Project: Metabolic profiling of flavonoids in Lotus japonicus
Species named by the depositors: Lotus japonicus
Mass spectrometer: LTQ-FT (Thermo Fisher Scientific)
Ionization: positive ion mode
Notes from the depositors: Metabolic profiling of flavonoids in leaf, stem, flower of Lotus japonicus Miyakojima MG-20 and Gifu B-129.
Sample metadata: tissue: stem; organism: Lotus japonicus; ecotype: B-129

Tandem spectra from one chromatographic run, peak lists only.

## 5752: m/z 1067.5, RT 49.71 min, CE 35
tall (>25%): 1023.4, 1024.4 | medium (5-25%): 507.0 | short (<5%): 331.1, 445.0, 445.3, 489.1, 508.0, 963.4, 1025.3

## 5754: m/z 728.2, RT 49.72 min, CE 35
tall (>25%): 311.0, 329.0, 353.0, 395.0, 468.9, 499.0, 504.8, 516.9, 534.8 | medium (5-25%): 657.1

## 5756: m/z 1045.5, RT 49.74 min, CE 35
tall (>25%): 439.1, 597.1, 718.8, 898.9 | medium (5-25%): 421.2, 525.0, 543.0, 579.2, 706.8, 707.0

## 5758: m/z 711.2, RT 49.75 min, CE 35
tall (>25%): 311.0, 353.0, 395.1, 468.9, 498.9, 516.9, 534.8, 656.9, 675.0, 692.9

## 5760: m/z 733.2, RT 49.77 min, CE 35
tall (>25%): 513.1, 557.1, 558.1 | medium (5-25%): 514.1, 689.0 | short (<5%): 403.0, 690.1

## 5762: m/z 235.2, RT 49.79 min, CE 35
tall (>25%): 85.9 | short (<5%): 86.9

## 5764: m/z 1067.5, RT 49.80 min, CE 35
tall (>25%): 1023.4, 1024.4 | medium (5-25%): 507.1, 1025.4 | short (<5%): 331.0, 445.1, 489.0, 507.8, 508.1, 963.4

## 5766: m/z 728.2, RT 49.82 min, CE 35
tall (>25%): 311.0, 329.0, 353.0, 395.1, 481.0, 499.0, 504.8, 516.8, 534.7, 534.9

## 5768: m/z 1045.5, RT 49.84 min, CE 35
tall (>25%): 439.1, 525.0, 597.1, 718.8, 899.0 | medium (5-25%): 421.2, 457.2, 542.9, 543.1, 706.8

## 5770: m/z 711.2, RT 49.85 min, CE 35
tall (>25%): 311.0, 353.0, 481.0, 498.9, 516.9, 534.8, 656.9, 674.9, 692.8, 693.0

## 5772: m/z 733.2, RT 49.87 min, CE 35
tall (>25%): 513.2, 557.1 | medium (5-25%): 514.1, 558.1, 689.0 | short (<5%): 569.2, 690.0

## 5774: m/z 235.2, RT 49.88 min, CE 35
tall (>25%): 86.0 | medium (5-25%): 87.0

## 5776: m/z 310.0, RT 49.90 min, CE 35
tall (>25%): 203.9, 243.9, 244.1, 246.0, 267.9, 281.9 | medium (5-25%): 201.9, 245.0, 247.0, 280.9

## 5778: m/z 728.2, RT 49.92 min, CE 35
tall (>25%): 311.0, 328.9, 353.0, 395.0, 468.9, 480.9, 499.0, 504.7, 504.9, 516.9

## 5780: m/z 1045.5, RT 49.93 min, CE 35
tall (>25%): 421.3, 439.1, 439.3, 597.3, 718.9, 899.0 | medium (5-25%): 525.1, 543.0, 706.9, 718.5

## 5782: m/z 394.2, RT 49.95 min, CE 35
tall (>25%): 230.9, 248.9 | medium (5-25%): 249.9, 341.0, 358.8 | short (<5%): 126.8, 144.9, 231.8, 266.0, 323.0

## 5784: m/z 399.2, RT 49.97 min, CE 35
tall (>25%): 243.0, 287.0, 355.1 | medium (5-25%): 287.9, 356.1 | short (<5%): 271.0, 289.0, 313.1

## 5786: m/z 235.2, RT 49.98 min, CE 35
tall (>25%): 86.0 | medium (5-25%): 87.0

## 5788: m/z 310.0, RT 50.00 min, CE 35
tall (>25%): 244.0, 246.0, 267.8, 281.9 | medium (5-25%): 176.9, 201.9, 203.9, 245.0, 247.0, 280.9

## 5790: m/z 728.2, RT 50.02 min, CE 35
tall (>25%): 311.0, 352.9, 353.2, 394.9, 395.1, 469.0, 481.1, 498.9, 516.9, 534.6

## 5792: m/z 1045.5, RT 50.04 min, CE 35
tall (>25%): 421.3, 439.1, 525.1, 543.0, 597.1, 718.9, 898.8, 899.1 | medium (5-25%): 701.1, 706.9

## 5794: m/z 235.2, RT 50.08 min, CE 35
tall (>25%): 85.9 | medium (5-25%): 86.9 | short (<5%): 179.0

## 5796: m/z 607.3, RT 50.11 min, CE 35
tall (>25%): 395.1, 396.1 | medium (5-25%): 363.1, 397.2, 448.1 | short (<5%): 364.1, 394.2, 575.2, 591.3

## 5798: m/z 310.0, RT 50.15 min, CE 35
tall (>25%): 203.9, 244.0, 245.9, 267.8, 281.9 | medium (5-25%): 201.9, 209.0, 245.0, 246.9, 280.9

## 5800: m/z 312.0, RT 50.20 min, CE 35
tall (>25%): 203.9, 246.0, 246.9, 247.9, 268.7, 268.9, 269.8, 282.9, 283.9 | medium (5-25%): 285.0

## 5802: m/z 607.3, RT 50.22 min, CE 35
tall (>25%): 395.2, 396.2 | medium (5-25%): 363.2, 397.1, 448.1 | short (<5%): 364.1, 575.2

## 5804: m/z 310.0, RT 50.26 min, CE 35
tall (>25%): 244.0, 246.0, 267.9, 281.9 | medium (5-25%): 201.9, 203.9, 245.0, 247.0, 280.9, 282.9

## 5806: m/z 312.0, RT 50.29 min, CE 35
tall (>25%): 203.8, 246.0, 246.9, 247.9, 269.7, 282.9, 283.9 | medium (5-25%): 205.8, 244.9, 284.9

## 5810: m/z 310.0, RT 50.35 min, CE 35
tall (>25%): 246.0, 267.9, 281.9 | medium (5-25%): 201.9, 203.9, 243.9, 245.0, 247.0, 280.9, 282.9

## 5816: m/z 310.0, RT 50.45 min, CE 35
tall (>25%): 244.0, 246.0, 267.9, 281.8 | medium (5-25%): 201.9, 203.9, 245.0, 246.9, 280.9, 282.9

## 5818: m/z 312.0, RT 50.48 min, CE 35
tall (>25%): 203.9, 246.0, 247.0, 247.9, 269.8, 282.9, 283.9 | medium (5-25%): 176.7, 245.0, 268.9

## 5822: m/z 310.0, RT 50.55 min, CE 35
tall (>25%): 243.9, 246.0, 267.8, 281.9 | medium (5-25%): 201.9, 203.9, 245.0, 247.0, 280.9, 282.9

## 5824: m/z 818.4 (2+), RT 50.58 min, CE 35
tall (>25%): 439.9, 679.7, 680.2, 680.4, 736.4, 736.6, 786.4, 786.8, 787.3, 1164.6

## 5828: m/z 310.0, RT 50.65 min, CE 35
tall (>25%): 203.9, 244.0, 246.0, 267.8, 281.9 | medium (5-25%): 244.9, 245.1, 247.0, 266.9, 280.9

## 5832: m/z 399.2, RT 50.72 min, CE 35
tall (>25%): 242.8, 286.9, 355.1 | medium (5-25%): 227.0, 250.9, 251.3, 263.8, 313.9, 356.0, 366.0

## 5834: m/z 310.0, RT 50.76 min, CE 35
tall (>25%): 243.9, 245.9, 246.9, 267.8, 280.9, 281.9 | medium (5-25%): 203.7, 203.9, 204.1, 244.9

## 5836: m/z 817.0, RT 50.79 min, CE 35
tall (>25%): 437.8, 439.8, 440.8, 441.8, 736.3 | medium (5-25%): 443.9, 736.8, 777.7, 777.9, 786.3

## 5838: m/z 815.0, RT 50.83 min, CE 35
tall (>25%): 437.8, 439.9 | medium (5-25%): 345.9, 439.0, 441.7, 441.9, 531.8, 617.1, 796.3, 796.4

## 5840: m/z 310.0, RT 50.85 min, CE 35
tall (>25%): 244.0, 246.0, 267.9, 281.9 | medium (5-25%): 201.9, 203.9, 209.0, 245.0, 247.0, 282.9

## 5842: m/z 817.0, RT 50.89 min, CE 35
tall (>25%): 437.8, 439.8, 441.8 | medium (5-25%): 343.8, 345.9, 347.9, 438.8, 440.9, 443.9, 533.8

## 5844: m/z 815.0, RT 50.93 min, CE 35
tall (>25%): 437.9, 439.9 | medium (5-25%): 242.0, 343.8, 345.9, 438.8, 439.0, 440.9, 441.9, 533.8

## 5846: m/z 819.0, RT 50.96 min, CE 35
tall (>25%): 439.8, 440.9, 441.9 | medium (5-25%): 345.9, 347.8, 437.9, 442.8, 443.8, 533.9, 535.8

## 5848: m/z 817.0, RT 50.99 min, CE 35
tall (>25%): 437.9, 439.9, 441.9 | medium (5-25%): 241.9, 343.9, 345.9, 438.9, 440.9, 533.8, 535.9

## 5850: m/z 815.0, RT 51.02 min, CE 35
tall (>25%): 437.9, 439.9 | medium (5-25%): 241.9, 343.9, 345.9, 438.9, 440.9, 442.0, 531.8, 533.9

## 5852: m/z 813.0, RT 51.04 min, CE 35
tall (>25%): 437.9, 439.8, 680.7, 737.2, 737.7, 802.5, 803.0 | medium (5-25%): 680.2, 738.3, 788.8

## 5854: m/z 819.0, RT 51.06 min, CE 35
tall (>25%): 439.9, 440.9, 441.8, 443.9 | medium (5-25%): 345.9, 347.7, 347.9, 437.9, 442.9, 533.9

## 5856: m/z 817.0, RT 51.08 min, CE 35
tall (>25%): 437.9, 439.9, 441.9 | medium (5-25%): 242.0, 343.8, 345.9, 348.0, 438.9, 441.0, 533.9

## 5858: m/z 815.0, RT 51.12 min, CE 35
tall (>25%): 437.9, 439.8 | medium (5-25%): 242.0, 343.9, 345.9, 438.9, 440.9, 441.9, 531.9, 533.8

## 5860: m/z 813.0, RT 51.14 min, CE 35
tall (>25%): 437.8, 439.9, 680.7, 736.7, 737.2, 737.7, 802.8 | medium (5-25%): 343.9, 680.3, 736.4

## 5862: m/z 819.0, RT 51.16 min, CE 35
tall (>25%): 439.8, 440.8, 441.8 | medium (5-25%): 345.8, 347.8, 437.9, 442.8, 443.9, 533.9, 535.9

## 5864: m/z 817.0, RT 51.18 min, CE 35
tall (>25%): 437.9, 439.9, 441.8 | medium (5-25%): 242.0, 343.9, 345.9, 438.9, 440.9, 531.9, 533.9

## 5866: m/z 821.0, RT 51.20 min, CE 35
tall (>25%): 439.9, 441.9, 443.8 | medium (5-25%): 243.9, 345.9, 347.9, 349.9, 440.8, 442.9, 535.8

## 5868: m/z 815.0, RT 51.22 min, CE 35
tall (>25%): 437.9, 439.9 | medium (5-25%): 241.9, 343.9, 345.9, 438.9, 440.8, 441.9, 531.9, 533.9

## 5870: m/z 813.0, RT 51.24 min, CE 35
tall (>25%): 438.0, 680.4, 736.9, 737.3, 802.3 | medium (5-25%): 680.8, 736.3, 737.8, 788.6, 802.8

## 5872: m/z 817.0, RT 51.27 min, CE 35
tall (>25%): 437.9, 439.9, 441.9 | medium (5-25%): 242.0, 343.9, 345.9, 347.8, 439.0, 440.9, 533.9

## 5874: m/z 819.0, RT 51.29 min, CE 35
tall (>25%): 439.9, 441.9 | medium (5-25%): 345.8, 347.8, 438.0, 440.9, 442.8, 443.9, 533.9, 535.8

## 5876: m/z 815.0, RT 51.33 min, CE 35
tall (>25%): 437.9, 439.9 | medium (5-25%): 242.0, 343.9, 345.8, 438.9, 440.8, 441.9, 531.9, 533.9

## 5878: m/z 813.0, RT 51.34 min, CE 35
tall (>25%): 437.9, 680.3, 680.7, 736.8, 737.2, 737.8, 802.4 | medium (5-25%): 788.3, 788.7, 802.8

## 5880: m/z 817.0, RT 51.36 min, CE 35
tall (>25%): 437.9, 439.9, 441.8 | medium (5-25%): 241.9, 343.9, 345.8, 438.9, 440.9, 533.9, 535.8

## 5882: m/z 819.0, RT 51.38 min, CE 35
tall (>25%): 439.8, 440.8, 441.9 | medium (5-25%): 345.9, 347.8, 437.9, 442.9, 443.9, 533.9, 535.9

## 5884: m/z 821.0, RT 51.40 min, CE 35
tall (>25%): 439.9, 441.9, 443.9 | medium (5-25%): 244.1, 345.9, 347.9, 440.9, 442.9, 533.9, 535.9

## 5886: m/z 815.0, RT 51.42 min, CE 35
tall (>25%): 437.9, 439.8 | medium (5-25%): 343.9, 345.6, 345.9, 438.9, 440.9, 441.9, 532.0, 533.7

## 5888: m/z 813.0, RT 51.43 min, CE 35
tall (>25%): 438.0, 680.4, 736.8, 737.2, 802.4 | medium (5-25%): 680.8, 722.9, 737.8, 788.4, 788.8

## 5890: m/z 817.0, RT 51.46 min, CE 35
tall (>25%): 345.9, 437.8, 439.9, 440.9, 441.8, 442.0 | medium (5-25%): 344.0, 347.9, 533.9, 535.8

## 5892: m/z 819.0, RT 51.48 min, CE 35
tall (>25%): 439.9, 441.9 | medium (5-25%): 346.0, 347.9, 437.9, 440.9, 442.9, 443.8, 533.9, 535.9

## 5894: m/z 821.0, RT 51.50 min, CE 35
tall (>25%): 439.9, 441.9, 443.9 | medium (5-25%): 244.0, 345.9, 347.8, 440.9, 442.9, 533.8, 535.9

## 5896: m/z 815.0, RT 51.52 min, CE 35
tall (>25%): 437.9, 439.8 | medium (5-25%): 242.0, 343.9, 345.9, 438.9, 440.9, 441.9, 531.9, 533.8

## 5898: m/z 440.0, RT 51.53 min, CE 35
tall (>25%): 180.1, 242.0, 244.0, 345.8 | medium (5-25%): 243.0, 344.9, 346.9, 354.8, 403.8 | short (<5%): 344.0

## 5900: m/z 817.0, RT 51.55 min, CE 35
tall (>25%): 345.9, 437.8, 439.9, 441.9 | medium (5-25%): 343.9, 347.9, 438.7, 438.9, 440.9, 533.9

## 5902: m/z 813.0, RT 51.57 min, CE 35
tall (>25%): 438.0, 680.3, 736.9, 737.3, 802.3 | medium (5-25%): 680.8, 723.0, 737.8, 788.3, 788.8

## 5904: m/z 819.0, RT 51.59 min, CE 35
tall (>25%): 439.9, 441.8 | medium (5-25%): 345.9, 347.9, 437.9, 440.9, 442.8, 443.8, 533.9, 535.9

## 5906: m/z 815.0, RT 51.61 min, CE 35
tall (>25%): 437.9, 439.9, 441.9 | medium (5-25%): 343.8, 346.0, 438.9, 440.7, 441.0, 531.9, 533.9

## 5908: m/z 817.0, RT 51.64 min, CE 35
tall (>25%): 438.0, 439.9, 441.9 | medium (5-25%): 242.0, 344.0, 346.0, 439.0, 440.9, 531.9, 533.9

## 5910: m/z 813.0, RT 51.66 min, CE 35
tall (>25%): 437.9, 439.9, 680.8, 736.8, 737.3, 737.8, 802.8 | medium (5-25%): 680.1, 788.8, 802.3

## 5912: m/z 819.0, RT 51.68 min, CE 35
tall (>25%): 439.8, 440.8, 441.9, 443.9 | medium (5-25%): 345.9, 347.8, 442.9, 443.1, 443.7, 535.8

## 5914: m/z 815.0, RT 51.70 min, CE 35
tall (>25%): 438.0, 439.9 | medium (5-25%): 242.0, 344.0, 345.9, 438.9, 440.9, 441.9, 531.9, 533.9

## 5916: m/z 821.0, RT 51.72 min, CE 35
tall (>25%): 439.9, 441.9, 443.9 | medium (5-25%): 345.9, 347.9, 349.9, 440.8, 442.7, 442.9, 535.9

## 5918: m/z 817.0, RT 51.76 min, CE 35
tall (>25%): 437.9, 439.8, 441.0, 441.9 | medium (5-25%): 241.9, 343.9, 345.9, 347.9, 438.9, 533.7

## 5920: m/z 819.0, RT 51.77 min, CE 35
tall (>25%): 439.9, 441.9 | medium (5-25%): 345.8, 347.9, 438.0, 440.9, 442.9, 443.8, 533.9, 535.9

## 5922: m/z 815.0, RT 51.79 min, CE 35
tall (>25%): 438.0, 439.9 | medium (5-25%): 242.1, 343.9, 345.9, 438.9, 440.9, 441.9, 532.0, 533.9

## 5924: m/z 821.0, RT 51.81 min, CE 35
tall (>25%): 439.9, 441.9, 443.9 | medium (5-25%): 244.0, 346.0, 348.0, 440.9, 442.9, 533.9, 535.9

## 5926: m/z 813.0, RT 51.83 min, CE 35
tall (>25%): 437.9, 439.9, 680.7, 736.7, 736.8, 737.3, 737.7, 802.7 | medium (5-25%): 343.9, 788.9

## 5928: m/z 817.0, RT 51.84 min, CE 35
tall (>25%): 437.7, 437.9, 439.9, 441.9 | medium (5-25%): 343.9, 345.9, 347.8, 438.8, 440.9, 533.9

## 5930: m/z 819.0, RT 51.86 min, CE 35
tall (>25%): 439.9, 441.9 | medium (5-25%): 345.9, 347.9, 437.8, 441.0, 443.0, 443.9, 533.9, 535.8

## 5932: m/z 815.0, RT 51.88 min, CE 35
tall (>25%): 437.9, 439.8 | medium (5-25%): 343.8, 345.9, 438.9, 440.9, 441.9, 531.9, 533.9, 616.9

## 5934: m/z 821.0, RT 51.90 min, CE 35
tall (>25%): 439.9, 441.9, 443.9 | medium (5-25%): 345.9, 347.8, 440.9, 442.9, 444.8, 533.8, 535.9

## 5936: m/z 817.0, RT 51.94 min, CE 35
tall (>25%): 437.9, 439.8, 441.8 | medium (5-25%): 242.0, 343.9, 345.9, 347.9, 438.9, 440.9, 533.9

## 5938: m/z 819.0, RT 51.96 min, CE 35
tall (>25%): 439.9, 440.9, 441.9, 443.9 | medium (5-25%): 345.9, 348.0, 442.7, 443.0, 535.9, 620.9

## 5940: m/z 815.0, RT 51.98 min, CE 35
tall (>25%): 437.9, 439.9 | medium (5-25%): 242.0, 343.9, 345.9, 438.9, 440.8, 441.8, 531.8, 533.9

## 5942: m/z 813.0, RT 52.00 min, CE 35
tall (>25%): 437.9, 439.9, 680.7, 736.8, 737.3, 802.8 | medium (5-25%): 680.2, 737.8, 788.7, 802.3

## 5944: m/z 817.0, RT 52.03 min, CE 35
tall (>25%): 438.0, 439.9, 441.9 | medium (5-25%): 242.0, 344.0, 346.0, 439.0, 440.9, 533.9 | short (<5%): 531.9

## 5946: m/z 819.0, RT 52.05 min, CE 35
tall (>25%): 439.9, 441.9 | medium (5-25%): 345.9, 347.9, 438.0, 440.9, 442.9, 443.9, 533.9, 535.9

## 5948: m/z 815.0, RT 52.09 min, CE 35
tall (>25%): 437.8, 439.9 | medium (5-25%): 241.9, 343.9, 345.9, 438.8, 440.7, 442.0, 533.7, 534.0

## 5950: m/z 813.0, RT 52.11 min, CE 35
tall (>25%): 437.9, 439.9, 680.8, 736.8, 737.3, 802.9 | medium (5-25%): 681.0, 737.6, 737.9, 788.8

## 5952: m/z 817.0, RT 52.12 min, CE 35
tall (>25%): 437.9, 439.9, 441.9 | medium (5-25%): 242.0, 343.9, 345.9, 347.9, 438.9, 440.9, 533.8

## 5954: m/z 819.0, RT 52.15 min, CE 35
tall (>25%): 439.9, 441.9 | medium (5-25%): 346.0, 347.9, 437.9, 440.9, 442.9, 443.9, 534.0, 621.0

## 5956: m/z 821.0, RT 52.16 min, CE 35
tall (>25%): 439.8, 441.9, 443.8 | medium (5-25%): 345.8, 347.9, 440.8, 442.9, 535.7, 535.9, 537.8

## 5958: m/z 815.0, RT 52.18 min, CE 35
tall (>25%): 437.9, 439.9 | medium (5-25%): 241.9, 343.9, 345.9, 438.9, 441.9, 531.7, 531.9, 533.9

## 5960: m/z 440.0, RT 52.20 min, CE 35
tall (>25%): 180.0, 242.0, 243.9, 345.8 | medium (5-25%): 243.0, 259.8, 343.9, 344.8, 346.9, 403.9

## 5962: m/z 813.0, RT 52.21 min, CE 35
tall (>25%): 437.9, 439.9, 680.7, 737.2, 737.8, 788.8, 802.8 | medium (5-25%): 343.9, 680.3, 736.3

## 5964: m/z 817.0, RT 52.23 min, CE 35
tall (>25%): 438.0, 439.9, 441.9 | medium (5-25%): 242.0, 343.9, 345.9, 347.9, 439.0, 440.9, 533.9

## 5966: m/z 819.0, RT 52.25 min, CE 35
tall (>25%): 439.9, 440.9, 441.8, 443.9 | medium (5-25%): 345.9, 347.9, 437.7, 437.9, 442.9, 535.9

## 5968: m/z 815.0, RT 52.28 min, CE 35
tall (>25%): 437.9, 439.8 | medium (5-25%): 241.9, 343.8, 345.8, 438.9, 440.9, 441.8, 533.9, 619.0

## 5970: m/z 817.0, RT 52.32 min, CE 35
tall (>25%): 437.9, 439.9, 441.9 | medium (5-25%): 241.9, 343.9, 345.9, 438.9, 440.9, 533.8, 535.9

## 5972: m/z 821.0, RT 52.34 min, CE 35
tall (>25%): 439.9, 441.9, 443.9 | medium (5-25%): 244.0, 345.9, 347.9, 440.9, 442.9, 444.8, 535.8

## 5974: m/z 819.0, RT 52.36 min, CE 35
tall (>25%): 439.8, 441.9 | medium (5-25%): 345.9, 347.8, 437.9, 440.8, 442.9, 443.9, 533.9, 535.9

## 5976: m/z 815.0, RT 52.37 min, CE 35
tall (>25%): 437.9, 439.8, 441.9 | medium (5-25%): 241.9, 343.8, 345.8, 438.8, 440.7, 440.9, 533.9

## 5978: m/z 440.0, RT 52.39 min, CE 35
tall (>25%): 180.0, 241.9, 345.9 | medium (5-25%): 242.9, 243.9, 343.9, 344.8, 346.9, 347.9, 404.0

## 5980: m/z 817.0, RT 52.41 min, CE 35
tall (>25%): 437.7, 439.8, 441.9 | medium (5-25%): 345.8, 346.0, 347.9, 438.8, 440.9, 533.8, 535.9

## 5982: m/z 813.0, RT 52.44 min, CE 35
tall (>25%): 438.0, 680.4, 736.9, 737.3, 802.3 | medium (5-25%): 680.8, 722.8, 737.8, 788.4, 788.8

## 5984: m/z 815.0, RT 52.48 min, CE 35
tall (>25%): 437.9, 439.9, 441.8 | medium (5-25%): 244.0, 343.9, 345.8, 438.9, 440.9, 531.8, 533.9

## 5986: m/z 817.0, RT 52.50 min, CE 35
tall (>25%): 437.9, 439.8, 441.9 | medium (5-25%): 242.0, 343.9, 345.9, 438.9, 440.8, 533.9, 535.9

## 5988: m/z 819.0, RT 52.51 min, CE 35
tall (>25%): 439.9, 440.9, 441.8, 443.9 | medium (5-25%): 345.9, 347.9, 437.8, 442.7, 443.0, 535.9

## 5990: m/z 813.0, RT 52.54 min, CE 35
tall (>25%): 437.9, 439.9, 531.9, 680.7, 736.8, 737.2, 737.7, 788.8, 802.8 | medium (5-25%): 343.8

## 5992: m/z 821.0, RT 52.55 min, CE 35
tall (>25%): 439.9, 441.9, 443.8 | medium (5-25%): 345.9, 347.9, 349.8, 440.9, 442.9, 444.7, 535.9

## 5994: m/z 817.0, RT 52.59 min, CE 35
tall (>25%): 437.9, 439.8, 441.9 | medium (5-25%): 242.0, 343.8, 345.9, 347.9, 438.9, 440.9, 533.8

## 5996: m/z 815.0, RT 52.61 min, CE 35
tall (>25%): 437.9, 439.9 | medium (5-25%): 241.9, 343.9, 345.9, 438.9, 440.8, 441.9, 534.0, 618.9

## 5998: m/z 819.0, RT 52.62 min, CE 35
tall (>25%): 439.9, 441.9, 442.9, 443.9 | medium (5-25%): 242.0, 345.9, 347.9, 437.9, 440.9, 534.0
